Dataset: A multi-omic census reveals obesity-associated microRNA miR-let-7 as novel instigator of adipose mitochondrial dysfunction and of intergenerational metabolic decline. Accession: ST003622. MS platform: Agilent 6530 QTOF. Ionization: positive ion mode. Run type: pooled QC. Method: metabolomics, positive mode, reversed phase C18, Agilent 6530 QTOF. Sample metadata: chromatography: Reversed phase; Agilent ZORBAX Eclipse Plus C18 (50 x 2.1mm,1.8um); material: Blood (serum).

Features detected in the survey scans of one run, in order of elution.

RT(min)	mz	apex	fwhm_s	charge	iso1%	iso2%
9.97	923.3381	4.5e2	3	-	-	-
9.97	190.9802	7.6e2	3	-	-	-
9.97	217.0105	3.8e2	3	-	-	-
9.98	183.0936	1.3e3	2	-	-	-
9.98	174.9546	7.5e2	3	-	-	-
9.98	145.9775	1.2e3	3	-	-	-
9.98	193.9327	9.2e2	3	-	-	-
9.98	286.8930	6.5e2	2	-	-	-
9.98	128.9594	5.5e2	3	-	-	-
9.98	192.9733	4.9e2	4	-	-	-
9.98	106.9637	2.8e2	4	-	-	-
9.99	420.3131	6.6e2	3	-	-	-
9.99	126.0781	5.9e2	2	-	-	-
9.99	457.2740	5.8e2	6	-	-	-
9.99	302.9032	3.9e2	4	-	-	-
9.99	717.1278	3.8e2	4	-	-	-
9.99	116.0709	3.8e2	3	-	-	-
9.99	123.0519	7.2e2	6	-	-	-
9.99	250.9750	6.7e2	2	-	-	-
10.00	237.9762	5.4e2	2	-	-	-
10.00	159.0965	7.1e2	9	-	-	-
10.00	110.5186	5.2e2	5	-	-	-
10.01	199.0261	1.0e3	3	-	-	-
